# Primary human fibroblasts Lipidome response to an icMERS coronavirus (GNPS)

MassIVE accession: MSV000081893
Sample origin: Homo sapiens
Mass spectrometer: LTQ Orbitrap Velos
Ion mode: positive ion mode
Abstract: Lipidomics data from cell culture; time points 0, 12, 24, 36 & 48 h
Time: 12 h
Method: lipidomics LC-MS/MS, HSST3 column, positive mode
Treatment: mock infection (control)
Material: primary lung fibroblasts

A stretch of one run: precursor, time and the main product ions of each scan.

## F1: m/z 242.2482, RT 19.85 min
strong (>30%): 225.1049 224.1938
medium (5-30%): 227.1465 209.0653 206.2017 201.0861 200.2039 199.0277 197.9050 192.1534 186.2097 182.1033 168.9467 156.1107 144.0417 140.0920 130.0437
weak (<5%): 168.0863 155.0114 153.0960 147.0261 142.0978 136.1753 131.0215 125.1430 124.0290 100.9665 83.0980

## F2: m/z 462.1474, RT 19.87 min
strong (>30%): 445.1907
medium (5-30%): 444.5405 443.3658
weak (<5%): 427.2239

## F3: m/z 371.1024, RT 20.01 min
strong (>30%): 355.0697 285.0095
medium (5-30%): 315.1594 299.0615 266.9990
weak (<5%): 281.0511 269.1539 268.9759 171.1127 149.0600 149.0452

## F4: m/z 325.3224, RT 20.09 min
strong (>30%): 325.3216
weak (<5%): 307.2637 283.3184 282.3153 171.1497 154.1225 135.0804 123.1169 114.0914 111.1169 109.1013 105.0699 97.1014 95.0857

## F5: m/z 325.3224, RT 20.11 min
strong (>30%): 307.1996
medium (5-30%): 308.0981 289.3487 279.2914 269.1863 267.1130 265.1795 251.2063 181.1299 123.1063
weak (<5%): 297.2309 295.2929 293.2614 281.2592 263.2757 253.2952 237.1257 225.1619 193.1662 185.2358 177.1906 171.1767 169.1255 165.1923 163.0221 141.1010 139.0477 114.1513

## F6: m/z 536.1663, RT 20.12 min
strong (>30%): 415.0367 299.0619 281.0512 149.0449
medium (5-30%): 359.0287 344.9764 341.0178 239.0941 223.0636 221.0843 167.0555
weak (<5%): 503.1067 355.0698 326.9657 225.0428 147.0655

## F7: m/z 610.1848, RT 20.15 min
strong (>30%): 355.0700
medium (5-30%): 418.9954 415.0365 400.9848 344.9767 299.0618 285.0097 281.0513 239.0948 221.0842 167.0554 149.0449
weak (<5%): 489.0565 373.0809 266.9985 225.0429

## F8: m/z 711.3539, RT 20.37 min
strong (>30%): 653.3644
medium (5-30%): 702.5768 694.5208 693.6046 692.8793
weak (<5%): 679.3124 675.6602 654.5551 651.4867 626.3926 598.6714

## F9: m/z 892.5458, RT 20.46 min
strong (>30%): 843.4918 679.4382 271.0013
medium (5-30%): 875.6562 874.7051 842.2065 801.5610 727.4182 707.7261 613.3804 573.4505 571.3810 544.4062 517.4878 499.2274 457.4010 403.1942 385.3120 343.2365 229.1557
weak (<5%): 841.1975 729.5308 687.4410 685.6925 485.4789 353.2911 309.3003 283.2815

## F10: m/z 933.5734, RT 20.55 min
strong (>30%): 915.7289 915.0549 910.1193 859.5511 849.6050 847.6526 836.0159 814.5773 803.5483 764.6188 661.3035
medium (5-30%): 924.1417 906.5343 898.6913 897.6848 892.6565 889.6466 876.5045 875.6830 872.6104 871.5208 786.1243 757.6240 633.4585 619.7155 575.5397 573.7168 459.0475

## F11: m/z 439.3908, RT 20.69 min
strong (>30%): 422.3722 421.4373
medium (5-30%): 407.3424 403.3844 395.3390 393.0848 383.2871 381.3694 379.3020 365.2709 351.3387 239.2516
weak (<5%): 377.3451 355.3245 341.3097 337.3026 325.0577 321.2813 295.2666 293.3480 289.2161 281.1479 271.2642 253.2351 251.2273 235.2134 207.1988 169.1727

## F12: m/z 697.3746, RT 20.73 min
strong (>30%): 639.3201 611.3259 369.1825 256.2354 255.2319 103.0392
medium (5-30%): 583.2576 577.5148 433.1508 309.2760 270.2528 269.2477 235.1245 184.0731
weak (<5%): 613.7665 510.2876 483.2725 448.7805 377.0887 327.1945 309.1784 283.2570 276.9897 220.2812 197.0719 133.0861 111.0432 96.8587

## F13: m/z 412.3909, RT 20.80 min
strong (>30%): 395.3964 394.3651 348.4143
medium (5-30%): 377.2911 370.2679 367.4044 365.7054 356.2878 354.4158 353.2681 352.3802 333.3311 324.3394 305.8286 305.1974 296.2488 290.3101 269.2397
weak (<5%): 383.2662 380.3920 368.2788 336.2618 314.3848 253.2794 240.2634 222.2302 151.1704 123.0632

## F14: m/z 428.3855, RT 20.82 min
strong (>30%): 411.2953 410.3597 341.0359 318.9318
medium (5-30%): 393.3837 383.3930 368.2949 365.2917 316.3318 315.3495 285.1448 270.2550 269.3269 242.2420 208.8023
weak (<5%): 412.2218 396.3510 382.2482 369.4072 356.3053 342.2261 319.7091 306.2696 288.3181 223.1445 186.1348 185.1394 129.0729

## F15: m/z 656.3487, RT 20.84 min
strong (>30%): 639.4312 638.4130
medium (5-30%): 624.5086 622.6060 620.7968 611.8017 610.8256 607.1526 600.3422 599.5468 598.4136 597.4899 596.7675 595.8170 593.4587 581.4291 580.7838 579.6500 571.3511 544.4105 463.3778 457.3455
weak (<5%): 648.0733 621.4989 569.4576 555.4969 485.4912 295.3104

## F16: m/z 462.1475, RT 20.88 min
strong (>30%): 359.0280 341.0176
medium (5-30%): 437.9718 316.1599 265.7062 245.9108 227.0103 214.0474 106.8850

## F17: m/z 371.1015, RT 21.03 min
strong (>30%): 355.0696 315.1590 285.0096
medium (5-30%): 299.0604 287.1640 282.2788 266.9993 115.0866
weak (<5%): 353.3159 343.3317 339.0380 281.0517 268.9780 245.1173 149.0598 149.0447 116.0704 91.0577

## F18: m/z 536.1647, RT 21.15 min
strong (>30%): 415.0366 299.0618 281.0512 149.0449
medium (5-30%): 359.0287 344.9763 341.0177 239.0946 223.0634 221.0841 167.0555 116.1071
weak (<5%): 503.1075 355.0706 326.9656 225.0427 147.0657

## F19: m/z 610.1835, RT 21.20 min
strong (>30%): 355.0703 285.0099
medium (5-30%): 418.9958 415.0369 400.9851 344.9768 299.0621 281.0514 239.0950 221.0844 167.0556 149.0451
weak (<5%): 526.3636 266.9989 225.0430

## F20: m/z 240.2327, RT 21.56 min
strong (>30%): 181.1911
medium (5-30%): 223.2410 222.1733 212.1883 198.2201 168.2024 164.1909 156.1797 141.1378 100.1066
weak (<5%): 208.2618 184.1070 182.2131 152.1814 143.1104 142.1328 134.0797 123.0961 114.0694 111.1223

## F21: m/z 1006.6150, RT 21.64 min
strong (>30%): 571.4772 271.0905
medium (5-30%): 989.6553 988.7382 970.6531 969.5065 968.6370 957.6398 915.7302 843.6780 801.8040 687.6104 685.5781 613.2720 499.3120 498.3924 457.3669 403.1760 385.1315 343.2913 229.0845
weak (<5%): 964.5745 962.9225 956.8091 938.2076 856.6610 799.4714 544.4280

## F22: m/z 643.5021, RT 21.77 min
strong (>30%): 643.5012 531.3762 445.3162
medium (5-30%): 557.4412 489.3785 475.3142 377.2538 309.2791
weak (<5%): 587.4374 514.3845 501.3783 458.3241 378.2609 140.1070 133.0860

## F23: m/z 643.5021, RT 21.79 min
strong (>30%): 531.4294
medium (5-30%): 634.8237 557.4814 445.3572 309.3129
weak (<5%): 626.5487 625.5341 613.5384 587.5233 532.3956 501.4382 489.5243 475.4246 378.3141

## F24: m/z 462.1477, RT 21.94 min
strong (>30%): 419.2522 418.2407
medium (5-30%): 443.3526 417.2355 401.2404 359.0289 176.9926
weak (<5%): 445.8929 429.0903 403.3265 374.8271 373.3460 349.2863 341.3008 341.0180 336.8607 300.8315 195.0022 187.1882 170.1414 163.1109 140.1425 137.1321 136.9350 130.8433 123.0805 109.1013 90.8870

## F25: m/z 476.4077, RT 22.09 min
strong (>30%): 364.3033
medium (5-30%): 459.3127 458.4095 420.3051 403.2812 365.2689 321.3259
weak (<5%): 467.6865 433.2318 415.2050 363.4144 235.1464 209.1315

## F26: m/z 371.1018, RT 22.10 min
strong (>30%): 355.0702 285.0098
medium (5-30%): 299.0623 281.0515 266.9988
weak (<5%): 339.0383 315.1587 268.9793 161.0957 155.1426 149.0596 149.0451

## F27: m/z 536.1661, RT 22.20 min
strong (>30%): 415.0366 299.0619 281.0512 149.0449
medium (5-30%): 359.0287 344.9764 341.0179 326.9655 239.0950 223.0635 221.0842 184.0733 167.0555 104.1072
weak (<5%): 355.0702 225.0431 147.0659

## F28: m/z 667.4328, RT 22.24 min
strong (>30%): 650.5359 649.4760 609.5285
medium (5-30%): 658.6462 635.7061 632.6612 631.6722 626.5648 623.3928 608.6776 607.6350 607.0027 603.5982 596.6259 593.3833 591.5342 579.5297 566.5769 551.4777 539.5219 531.4167 529.5823 521.5757 481.4329 461.3365 431.3132 365.3570 283.2365

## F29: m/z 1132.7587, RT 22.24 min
strong (>30%): 309.2789 227.2004 171.1377
medium (5-30%): 199.1698 155.0695 133.0860
weak (<5%): 1043.2866 882.6093 823.5495 568.9846 560.1398 556.0330 483.5630 441.5397 374.0079 362.9182 199.0955 193.0435 165.1311 130.0644 111.0444 110.0700 106.9893 99.0446 98.1099 97.9397 95.0733

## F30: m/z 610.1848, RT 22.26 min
strong (>30%): 355.0696 299.0616 285.0095 239.0946 221.0840 149.0448
medium (5-30%): 418.9951 400.9844 344.9760 281.0511 266.9987 225.0425 167.0553
weak (<5%): 415.0357 359.0279 339.0381 326.9652 292.2020 268.9776 147.0653

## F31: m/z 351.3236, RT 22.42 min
strong (>30%): 333.2693 239.2014
medium (5-30%): 127.0509
weak (<5%): 334.3671 315.3274 305.3354 295.2596 293.2161 267.1488

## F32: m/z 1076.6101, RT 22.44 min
strong (>30%): 1059.8120 991.6705 283.3097
medium (5-30%): 1068.8093 1058.7145 1058.0481 1044.5217 1032.9156 1002.8776 979.5234 964.8920 963.2249 951.6237 946.9011 934.6388 915.8252 888.7800 856.7634 847.7836 795.1853 777.5074 601.4478 493.3734 415.3554
weak (<5%): 999.6643 998.7773 890.5349 877.8224

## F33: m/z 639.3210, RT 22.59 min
strong (>30%): 611.3972
medium (5-30%): 621.4106 583.3180 369.2027
weak (<5%): 612.2673 433.1713

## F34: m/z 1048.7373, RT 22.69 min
strong (>30%): 1031.8562 309.3300
medium (5-30%): 723.6897 441.4068 353.3585
weak (<5%): 1032.7467 1030.8844 705.6031 529.5557 485.4807 335.3560

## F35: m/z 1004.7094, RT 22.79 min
strong (>30%): 987.7770 309.2570
medium (5-30%): 986.7766 353.2484
weak (<5%): 988.6663 943.8098 679.4343 573.3819 485.3628 441.3274 397.2814 335.2910

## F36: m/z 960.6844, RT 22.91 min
strong (>30%): 943.8070 309.3082
medium (5-30%): 943.1405 441.4080 353.3174
weak (<5%): 855.7638 635.5101 485.4750 397.3016 335.3434

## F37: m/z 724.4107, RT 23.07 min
strong (>30%): 715.2694 707.4642 706.5829
medium (5-30%): 705.6112 700.1881 692.6310 691.7667 690.6140 689.4698 680.7159 677.8418 675.3677 666.6494 665.6729 664.6157 663.5781 661.1508 659.5295 649.5535 647.5950 639.4133 637.3655 625.7419 620.9832 619.7450 535.4764 474.1752 387.2775

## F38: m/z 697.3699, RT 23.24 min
strong (>30%): 581.2420
medium (5-30%): 659.2853 637.3030 525.1797 393.0844
weak (<5%): 697.3763 582.2407 526.1733 469.1063 381.3848 376.2632

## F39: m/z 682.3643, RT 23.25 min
strong (>30%): 637.3051 581.2426
medium (5-30%): 525.1804
weak (<5%): 393.0860

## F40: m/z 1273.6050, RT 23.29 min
strong (>30%): 637.3467 581.3188
medium (5-30%): 525.3153
weak (<5%): 1256.9641 1255.9834 469.1912

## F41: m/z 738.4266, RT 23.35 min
strong (>30%): 721.6327 720.5005 637.4464
medium (5-30%): 729.7598 722.2998 706.5509 702.5039 694.5920 693.7125 682.1661 681.3121 678.4857 675.5779 666.5105 664.4410 662.9637 659.3867 649.4264 643.5286 640.0059 610.0986 595.8506 594.0383 550.3610 529.5876 307.2181 284.3207 283.2028

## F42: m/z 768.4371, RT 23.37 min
strong (>30%): 751.6500 750.6926 709.8848 659.3932 627.7236
medium (5-30%): 760.2930 737.9064 733.7532 732.9242 724.6355 722.6851 719.8177 713.0709 708.3914 694.6233 692.5446 691.8762 687.3539 675.7054 670.7150 660.4241 637.4122 585.8643 555.5814 523.4524 385.2932 341.2907 310.0991

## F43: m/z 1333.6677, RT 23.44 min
strong (>30%): 1315.8782 1300.0511 1289.3124 1288.1880 1283.5367 1270.8644 1261.4829 1235.3839 1171.7328 1127.6886 1079.6276 931.5742 703.5923 525.4023
medium (5-30%): 1278.0973 1232.9281 1198.2090 1143.4590 1106.6582 1088.7911 950.8080 725.5331 697.5948 545.6227 507.8698 478.7655 452.6852 260.2010

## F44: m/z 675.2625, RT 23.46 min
strong (>30%): 658.6846 657.5778 656.6378 615.4612 184.1018
medium (5-30%): 666.5422 665.9260 643.5021 639.6142 637.8403 631.3556 619.3519 617.4910 616.5574 612.6776 602.4907 601.4759 599.4344 588.3437 571.6519 563.4634 562.5664 545.4667 524.5751 443.2588 417.4812 403.2712 369.2356

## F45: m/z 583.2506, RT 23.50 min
strong (>30%): 526.3132
medium (5-30%): 527.2089 525.5010

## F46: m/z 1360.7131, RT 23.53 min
strong (>30%): 1343.0985 1325.9792 1317.3850 1303.1135 1300.0342 1283.6039 1280.5034 1275.7004 1274.2395 1233.3956 1142.1897 1097.6541 1077.3566 1058.6196 1019.6473 924.0461 890.8094 842.7390 823.7675 806.7211 774.0331 769.4025 755.0551 609.2925 544.6008 489.2576 393.0891 310.2395

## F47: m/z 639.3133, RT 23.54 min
strong (>30%): 583.2491 527.1862
medium (5-30%): 639.3121 582.2458 526.1833 395.0915 394.0894 393.0866
weak (<5%): 525.1765 471.1208 470.1230 338.0266 337.0233

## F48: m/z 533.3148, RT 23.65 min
strong (>30%): 524.9072 516.3342 515.4435 421.3862 420.2932
medium (5-30%): 517.5126 514.6873 501.3751 498.3177 497.3940 487.4368 475.4949 473.4407 471.4875 460.4869 459.3060 445.3572 431.4039 429.3622 419.3689 405.3611 403.2738 401.3292 378.3902 345.2224 309.2760 307.2088 265.1345

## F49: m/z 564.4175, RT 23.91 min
strong (>30%): 508.4580 480.4509
medium (5-30%): 547.4338 546.5252 509.4434 481.4438
weak (<5%): 505.3501 462.4387 424.4287

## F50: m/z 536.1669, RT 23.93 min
strong (>30%): 415.0366 299.0619 281.0512 149.0449
medium (5-30%): 359.0287 344.9763 341.0176 239.0947 223.0635 221.0842 167.0554
weak (<5%): 503.1057 355.0688 326.9655 225.0426 147.0656

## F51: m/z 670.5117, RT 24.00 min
strong (>30%): 653.5464 283.2931
medium (5-30%): 614.3771
